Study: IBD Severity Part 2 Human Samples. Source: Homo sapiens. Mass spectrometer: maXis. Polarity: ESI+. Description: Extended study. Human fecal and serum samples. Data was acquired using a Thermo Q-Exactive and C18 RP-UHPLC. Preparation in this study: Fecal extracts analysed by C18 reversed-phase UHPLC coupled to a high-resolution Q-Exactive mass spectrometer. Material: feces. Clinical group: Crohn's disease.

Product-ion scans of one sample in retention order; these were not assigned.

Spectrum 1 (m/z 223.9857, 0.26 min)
80.0493 538
108.0440 999
108.9614 550
116.9876 291
126.9722 472
136.0388 288
144.9835 415
162.9936 870
178.0349 281
196.0459 451

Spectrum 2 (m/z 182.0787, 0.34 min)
65.0396 79
77.0381 111
91.0537 999
92.0575 75
95.0482 230
105.0443 65
107.0490 254
119.0483 208
123.0437 85
136.0753 72

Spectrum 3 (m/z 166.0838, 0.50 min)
77.0383 334
79.0530 95
84.9589 32
91.0539 256
93.0701 59
95.0478 94
103.0538 999
104.0568 74
105.0444 137
120.0794 329

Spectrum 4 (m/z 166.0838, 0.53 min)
77.0384 310
79.0538 72
84.9591 53
91.0538 179
93.0696 100
95.0478 77
103.0537 999
104.0566 67
105.0443 97
120.0806 363

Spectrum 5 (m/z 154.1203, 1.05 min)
67.0539 515
77.0377 320
79.0537 269
80.0489 159
81.0703 176
91.0535 999
93.0706 267
95.0481 175
95.0851 300
136.1133 134

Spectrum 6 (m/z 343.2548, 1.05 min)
95.0861 50
109.1002 49
119.0847 76
137.0957 385
138.0999 45
154.1221 863
155.1078 48
155.1252 84
172.1327 999
173.1359 79

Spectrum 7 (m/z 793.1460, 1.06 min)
137.0956 34
154.1230 120
172.1330 999
173.1370 129

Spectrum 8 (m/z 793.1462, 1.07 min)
154.1217 132
172.1327 999
173.1357 123

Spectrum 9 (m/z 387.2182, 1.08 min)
128.0545 49
154.1217 59
175.0763 110
216.0959 999
217.0984 115
291.0661 47

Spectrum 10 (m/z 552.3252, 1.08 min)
210.0777 103
216.0978 120
228.0940 66
246.1005 116
264.1144 57
363.1946 128
381.2059 999
382.2065 167
399.2192 755
400.2206 151

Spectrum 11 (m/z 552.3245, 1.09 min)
210.0742 59
216.0962 67
228.0901 66
246.1069 108
363.1952 155
364.1983 56
381.2065 999
382.2100 209
399.2167 400
400.2160 147

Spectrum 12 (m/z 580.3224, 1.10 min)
172.1340 79
216.0972 999
217.1065 73
256.0905 96
409.2031 585
410.2082 150
498.0038 51

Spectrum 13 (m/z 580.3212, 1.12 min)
216.0978 999
217.1037 121
256.0938 78
407.1820 54
409.2045 460
410.2075 82
419.8054 41
448.8264 31

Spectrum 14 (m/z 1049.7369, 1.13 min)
194.1142 195
365.2396 999
366.2439 271
367.2498 70
532.6817 55
602.3141 111
789.3978 63
791.3945 72
959.9288 46

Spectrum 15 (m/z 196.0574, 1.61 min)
77.0377 42
80.0489 651
81.0509 60
92.0507 46
107.0485 72
108.0442 999
110.0604 60
136.0387 343
137.0430 36
178.0494 45

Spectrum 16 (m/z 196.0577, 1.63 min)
65.0368 23
80.0489 819
81.0322 28
81.0523 43
92.0495 38
108.0438 999
109.0468 40
136.0387 409
137.0406 23
178.0486 49

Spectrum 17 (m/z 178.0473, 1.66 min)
80.0489 999
81.0333 97
91.0517 28
107.0134 23
108.0439 256
109.0444 42
122.0587 20
136.0381 48
150.0539 25
178.0479 187

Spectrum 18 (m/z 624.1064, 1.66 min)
252.0182 29
270.0289 28
385.0706 103
403.0810 60
429.0603 39
447.0706 61
477.9897 36
540.0046 102
558.0151 26
622.0281 999

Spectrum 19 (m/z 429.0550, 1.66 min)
178.0482 311
190.0158 334
208.0285 745
226.0393 484
234.0063 283
252.0177 472
270.0274 683
367.0611 244
385.0692 999
403.0829 570

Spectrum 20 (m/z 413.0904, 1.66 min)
136.0388 114
178.0494 199
179.0526 33
190.0183 57
196.0599 80
208.0274 87
218.0415 999
219.0455 131
226.0385 67
385.0689 41

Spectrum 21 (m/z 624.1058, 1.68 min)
196.0600 58
252.0185 56
270.0285 90
385.0716 217
403.0816 118
429.0625 56
447.0703 91
477.9890 59
540.0065 140
622.0290 999

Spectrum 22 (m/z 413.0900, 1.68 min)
136.0398 97
178.0490 155
179.0536 29
190.0155 35
196.0607 111
208.0278 54
218.0422 999
219.0444 116
226.0387 91
385.0689 27

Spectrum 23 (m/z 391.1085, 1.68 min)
108.0440 62
110.0590 20
136.0390 477
137.0415 39
152.0708 51
178.0496 999
179.0530 98
196.0600 692
197.0633 61

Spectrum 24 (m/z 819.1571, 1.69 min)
385.0699 140
386.0728 35
403.0809 108
429.0602 441
430.0642 107
447.0708 999
448.0751 197
449.0733 39
465.0804 27
624.1156 31

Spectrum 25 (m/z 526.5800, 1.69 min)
178.0500 247
196.0611 999
252.0160 266
332.0375 656
341.0384 119
441.0275 127
467.0024 155
471.0243 175
485.0222 399
491.0421 126

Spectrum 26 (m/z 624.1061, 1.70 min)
196.0607 40
252.0182 41
270.0291 65
385.0706 187
403.0824 108
429.0606 82
447.0706 118
540.0066 139
558.0162 39
622.0288 999

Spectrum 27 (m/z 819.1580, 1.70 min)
385.0702 155
386.0733 39
403.0807 143
429.0608 519
430.0633 108
447.0706 999
448.0738 229
449.0738 46
465.0776 24
624.1166 26

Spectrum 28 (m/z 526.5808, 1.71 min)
178.0493 262
196.0602 973
239.0278 176
252.0184 202
332.0352 999
333.0364 125
334.0294 154
451.0417 125
467.0170 240
485.0165 507

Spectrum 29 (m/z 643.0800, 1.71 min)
218.0419 68
219.0450 62
445.0334 999
446.0329 201
447.0323 170
448.0325 329
448.5384 190
449.0348 93
451.0363 76
463.0435 159

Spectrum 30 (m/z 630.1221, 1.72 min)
178.0499 47
196.0344 116
196.0598 116
218.0434 50
240.0241 999
241.0278 86
415.0707 206
416.0758 46
435.0771 35
471.0270 36

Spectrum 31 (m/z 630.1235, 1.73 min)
196.0332 137
196.0603 92
218.0426 35
240.0244 999
241.0278 106
389.0912 40
415.0706 200
416.0750 45
435.0783 36
471.0281 33

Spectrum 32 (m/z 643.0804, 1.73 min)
218.0423 129
369.0167 100
383.0406 83
427.0289 78
445.0340 999
446.0318 311
448.0320 410
448.5365 238
451.0406 132
463.0397 90

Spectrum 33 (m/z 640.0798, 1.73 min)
196.0592 330
218.0420 211
383.0302 626
427.0223 466
444.0274 185
445.0318 999
446.0333 168
448.0370 175
448.5332 165
473.0201 214

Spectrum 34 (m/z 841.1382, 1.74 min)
218.0420 564
240.0236 162
448.0348 999
448.5352 424
450.0305 154
451.0426 864
452.0442 168
469.0530 395
644.0100 529
684.0430 172

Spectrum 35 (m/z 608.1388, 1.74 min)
178.0501 113
196.0598 181
218.0420 999
219.0447 202
371.0882 62
385.0759 66
387.1013 97
389.0868 60
415.0703 119
431.0869 69

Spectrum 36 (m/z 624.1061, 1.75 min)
252.0190 32
270.0285 50
385.0706 137
403.0805 62
429.0594 54
447.0703 65
477.9892 46
540.0050 118
558.0157 47
622.0281 999

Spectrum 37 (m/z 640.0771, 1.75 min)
218.0421 260
383.0337 745
384.0358 247
427.0231 470
444.0261 204
445.0326 999
446.0339 267
448.0343 230
463.0463 145
473.0245 254

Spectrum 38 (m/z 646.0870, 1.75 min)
218.0427 215
426.0387 83
441.0470 89
448.0348 999
448.5387 373
450.0374 135
451.0435 372
452.0472 112
469.0547 173
644.0100 902

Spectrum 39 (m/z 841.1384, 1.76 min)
218.0428 631
240.0247 196
448.0338 999
448.5358 449
449.0351 227
451.0406 769
452.0464 157
469.0530 386
644.0109 859
645.0121 119

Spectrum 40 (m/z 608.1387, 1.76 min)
196.0598 239
218.0428 999
385.0695 74
387.1037 80
388.1059 53
415.0714 166
431.0974 168
432.1040 47
447.0691 112
448.0777 59

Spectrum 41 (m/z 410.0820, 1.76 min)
136.0392 94
178.0496 283
196.0600 482
208.0277 64
218.0421 999
219.0448 64
226.0383 97
270.0301 79
385.0718 167
403.0802 78

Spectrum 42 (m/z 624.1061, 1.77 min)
252.0169 35
270.0278 30
385.0715 82
403.0804 43
429.0588 33
447.0718 43
477.9925 43
540.0065 113
558.0151 37
622.0286 999

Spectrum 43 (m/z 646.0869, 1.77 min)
218.0403 113
240.0194 115
255.9992 62
448.0329 979
448.5354 521
451.0461 474
452.0497 176
469.0509 191
473.0280 62
644.0082 999

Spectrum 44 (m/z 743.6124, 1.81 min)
196.0579 109
218.0425 445
441.5363 77
448.0351 999
448.5329 609
449.0389 158
449.5376 109
450.0268 116
545.5554 90
690.0679 97

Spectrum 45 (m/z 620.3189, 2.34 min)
331.9521 84
393.9704 127
413.9760 113
415.9702 93
455.9885 178
475.9946 164
477.9899 358
540.0063 999
541.0047 108
558.0169 308

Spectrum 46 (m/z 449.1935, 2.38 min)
72.0810 302
136.0753 487
155.0662 207
206.9289 211
213.0742 999
245.1026 349
280.1325 207

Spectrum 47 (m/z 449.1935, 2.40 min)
86.0969 425
136.0745 238
199.1839 234
213.0728 999
395.0045 222
406.8873 230
432.1089 234

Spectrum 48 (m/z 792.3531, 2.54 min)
159.0875 64
204.0873 64
274.1216 64
347.2075 67
659.8203 53
710.3388 56
710.8241 138
719.3321 999
719.8362 605
720.3360 366

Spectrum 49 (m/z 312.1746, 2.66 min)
86.0958 72
116.0701 43
120.0805 999
130.0603 55
158.0924 75
175.1180 62
176.1077 143
187.1445 142
245.1223 104
262.1512 128

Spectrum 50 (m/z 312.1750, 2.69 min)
86.0951 77
120.0803 999
121.0832 89
130.0598 59
158.0920 77
175.1193 180
176.1074 148
187.1430 208
245.1259 134
262.1501 115

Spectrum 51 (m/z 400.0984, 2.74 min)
170.0595 41
214.0497 999
215.0540 111
216.0661 21
232.0595 64
258.0396 230
259.0434 37
276.0481 34
304.0600 39
336.0837 51

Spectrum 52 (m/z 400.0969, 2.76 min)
170.0591 68
214.0495 999
215.0527 159
232.0568 45
258.0390 165
259.0414 28
276.0519 29
304.0596 36
320.0625 22
336.0853 25

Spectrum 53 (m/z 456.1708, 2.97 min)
136.0753 651
286.0702 391
299.1033 999
300.1059 311
301.1060 110
303.0989 185
304.0847 423
317.1137 968
318.1177 354
321.1068 212

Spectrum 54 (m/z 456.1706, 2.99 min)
86.0956 214
122.0598 143
136.0755 560
286.0726 306
299.1035 999
300.1028 185
304.0793 397
317.1127 884
318.1108 156
321.1096 180

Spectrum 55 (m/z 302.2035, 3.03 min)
69.0693 83
86.0967 263
91.0549 53
103.0536 200
120.0805 999
121.0842 94
123.1206 64
140.9240 52
143.1177 121
154.0484 62

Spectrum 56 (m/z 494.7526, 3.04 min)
86.0950 132
120.0783 169
173.1289 999
174.1307 133
201.1255 448
302.1676 139
344.1737 250
355.1653 173
456.2090 131
493.2222 667

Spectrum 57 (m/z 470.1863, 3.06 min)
122.0607 39
136.0738 69
182.0784 48
281.0904 111
299.1020 999
300.1052 168
317.1133 734
318.1155 97
320.1015 66
335.1215 69

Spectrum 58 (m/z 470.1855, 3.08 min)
122.0601 102
281.0942 119
283.0690 92
299.1037 999
300.1044 201
301.0833 148
317.1131 877
318.1206 123
335.1175 101
393.1287 81

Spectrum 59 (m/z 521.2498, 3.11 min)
86.0974 99
120.0797 148
136.0775 70
167.0804 50
197.1271 70
201.1222 91
261.1165 50
403.9793 65
444.2465 54
521.2557 999

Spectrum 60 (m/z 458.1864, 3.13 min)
124.0754 182
138.0909 705
286.0708 266
299.1023 999
300.1051 199
303.0963 137
304.0815 324
317.1129 765
318.1147 165
321.1076 138

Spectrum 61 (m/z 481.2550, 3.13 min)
120.0812 236
175.1157 202
223.1547 270
269.1606 361
321.0881 245
327.1353 202
339.0960 999
348.1718 396
365.1282 250
462.1660 589

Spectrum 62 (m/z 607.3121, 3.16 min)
159.0908 269
255.1498 164
272.1740 999
273.1787 160
300.1698 311
385.2525 119
428.2314 157
457.7386 221
598.8065 218
607.3174 454

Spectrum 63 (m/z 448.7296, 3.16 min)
86.0959 250
136.0746 999
137.0780 105
159.0904 124
175.1195 117
245.1262 114
249.1593 556
277.1558 123
333.1903 122
371.1422 109

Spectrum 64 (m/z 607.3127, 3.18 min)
159.0900 237
255.1467 178
272.1743 999
273.1779 176
300.1701 369
448.7330 149
457.7353 132
598.8054 152
599.3105 125
607.3193 368

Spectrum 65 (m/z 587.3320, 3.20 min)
84.0437 331
101.0707 784
183.1118 448
197.1275 307
201.1237 999
211.1070 591
214.1563 407
339.1657 540
341.2208 502
357.1754 647

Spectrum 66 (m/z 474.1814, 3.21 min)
124.0757 51
138.0915 79
182.0806 32
281.0929 59
299.1026 871
300.1053 124
302.0908 26
317.1133 999
318.1151 168
335.1244 58

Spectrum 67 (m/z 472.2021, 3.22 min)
124.0753 81
138.0909 85
182.0806 60
281.0933 77
299.1027 955
300.1061 198
301.1065 25
317.1128 999
318.1168 201
335.1214 54

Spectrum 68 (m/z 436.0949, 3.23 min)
110.0714 73
120.0807 102
268.0568 278
272.0551 148
312.0434 188
313.0502 78
418.0907 999
419.0951 407
420.0960 84
436.0997 161

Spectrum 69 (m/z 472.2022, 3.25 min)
124.0751 64
138.0911 110
182.0812 55
281.0924 81
299.1024 967
300.1066 186
301.1073 25
317.1128 999
318.1167 186
335.1232 66

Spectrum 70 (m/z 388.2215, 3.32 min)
70.0650 94
120.0803 999
157.0973 112
158.0915 117
173.0603 104
175.1189 335
177.1021 643
185.0912 128
286.1809 410
363.1224 217

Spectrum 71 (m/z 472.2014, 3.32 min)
86.0965 51
122.0595 100
136.0751 131
182.0805 47
281.0897 89
299.1025 999
300.1058 231
317.1135 878
318.1154 210
335.1223 93

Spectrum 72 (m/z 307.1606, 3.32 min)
108.0801 58
122.0601 66
123.0678 58
124.0755 106
136.0751 999
137.0783 106
138.0907 540
152.0710 67
164.0704 624
165.0736 52

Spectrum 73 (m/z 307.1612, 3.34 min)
122.0599 74
123.0672 43
124.0763 87
136.0750 999
137.0777 66
138.0909 554
139.0950 39
152.0683 53
164.0705 490
165.0738 41

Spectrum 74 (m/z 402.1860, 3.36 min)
131.0483 324
148.0506 271
154.1224 666
161.0596 339
171.0436 658
175.0742 513
189.0542 305
199.0388 648
203.0695 423
231.0645 999

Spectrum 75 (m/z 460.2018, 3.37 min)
138.0914 217
281.0913 100
286.0709 67
299.1033 999
300.1044 202
303.0966 52
304.0815 67
317.1130 947
318.1139 168
321.1044 59

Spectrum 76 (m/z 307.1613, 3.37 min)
120.0792 43
122.0594 35
123.0669 62
124.0755 81
136.0750 999
138.0900 402
164.0708 412
165.0741 47
185.0298 32
305.1562 29

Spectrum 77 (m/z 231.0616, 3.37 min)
102.0442 129
103.0531 388
115.0548 999
116.0581 187
131.0496 176
132.0573 200
143.0481 356
146.0365 175
160.0515 355
161.0594 231

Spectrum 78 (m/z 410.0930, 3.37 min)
301.0626 67
318.0860 100
320.0651 170
330.0905 86
346.0826 118
374.0767 999
375.0815 259
392.0869 567
393.0918 136
410.0967 93

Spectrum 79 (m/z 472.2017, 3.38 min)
86.0970 167
120.0812 104
131.1291 83
136.0756 92
197.1260 91
281.0929 179
299.1026 748
300.1050 224
317.1118 999
318.1187 148

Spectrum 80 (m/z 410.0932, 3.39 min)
290.0911 84
292.0724 92
318.0911 77
320.0668 291
330.0868 123
346.0825 132
374.0773 999
375.0788 223
392.0874 497
393.0906 110

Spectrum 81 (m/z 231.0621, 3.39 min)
103.0539 142
108.0210 91
115.0536 999
116.0592 101
131.0494 331
132.0550 109
143.0482 250
151.0381 101
160.0495 294
188.0499 99

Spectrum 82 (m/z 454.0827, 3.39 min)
299.1032 34
328.0719 53
344.0686 45
372.0634 113
374.0763 39
400.0560 999
401.0576 295
418.0671 350
419.0669 72
436.0792 32

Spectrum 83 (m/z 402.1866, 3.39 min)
131.0503 196
148.0509 196
154.1222 553
171.0444 482
172.1325 154
175.0752 290
189.0542 235
199.0408 498
203.0705 301
231.0648 999

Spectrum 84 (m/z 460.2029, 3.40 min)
86.0955 116
120.0787 76
138.0902 152
281.0919 87
286.0715 116
299.1022 999
300.1061 207
317.1132 571
318.1171 179
440.1841 106

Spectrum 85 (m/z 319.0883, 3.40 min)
184.0681 155
185.0689 140
199.0865 341
211.0847 327
213.0638 192
227.0808 710
239.0807 149
255.0761 932
283.0690 999
301.0811 785

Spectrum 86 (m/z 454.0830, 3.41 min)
316.0745 75
344.0680 91
356.0701 56
372.0618 137
374.0756 97
400.0560 999
401.0595 328
402.0645 62
418.0664 466
419.0682 91

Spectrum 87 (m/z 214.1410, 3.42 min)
84.9594 104
93.0676 44
95.0844 299
96.0867 45
110.0613 47
124.0752 53
154.1223 999
155.1255 82
166.0176 58
202.0379 47

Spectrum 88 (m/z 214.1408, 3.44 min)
80.0473 88
84.9591 212
91.0545 50
95.0850 136
96.0900 70
124.0744 110
138.0901 76
154.1228 999
162.0259 76
166.0181 88

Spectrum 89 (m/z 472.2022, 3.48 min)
124.0753 62
138.0914 63
182.0835 21
281.0906 80
299.1029 999
300.1062 150
317.1132 879
318.1163 175
335.1245 30

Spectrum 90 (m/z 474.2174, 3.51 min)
124.0745 36
136.0758 32
138.0898 35
196.0962 465
197.0979 48
281.0930 110
299.1023 999
300.1059 193
317.1133 934
318.1152 172

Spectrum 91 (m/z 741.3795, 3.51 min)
228.1102 19
622.0196 17
668.0760 17
741.3884 999

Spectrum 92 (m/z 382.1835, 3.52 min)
338.0006 73
379.6789 193
382.1881 999

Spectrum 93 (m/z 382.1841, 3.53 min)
58.9596 99
135.0787 138
192.0012 140
313.2071 93
382.1884 999

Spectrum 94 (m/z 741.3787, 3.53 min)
86.0992 31
341.2165 38
741.3840 999

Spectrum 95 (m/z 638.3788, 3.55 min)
70.0642 114
183.1488 195
186.1228 301
211.1427 201
214.1200 237
215.1389 999
216.1445 150
311.1701 167
425.2746 259
426.2805 69

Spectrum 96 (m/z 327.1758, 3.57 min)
56.9650 114
103.0547 214
117.0695 60
122.0378 94
131.0490 293
137.0587 999
163.0743 305
177.0933 97
247.8985 60
275.1799 76

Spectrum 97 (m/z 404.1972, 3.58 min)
86.0951 99
120.0798 63
183.0425 180
243.0985 51
304.1588 45
308.1374 67
337.2088 62
365.1379 73
401.1907 90
404.2007 999

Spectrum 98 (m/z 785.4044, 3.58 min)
499.1795 27
615.2462 29
622.0318 25
663.3171 27
783.3298 28
785.4152 999

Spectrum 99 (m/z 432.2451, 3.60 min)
95.0591 90
110.0708 999
137.0591 999
138.0638 62
156.0759 344
213.0925 59
337.1440 72
386.2438 349
387.2484 82
432.2497 237

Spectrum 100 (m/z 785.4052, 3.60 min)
198.1335 918
575.0635 918
608.1912 999
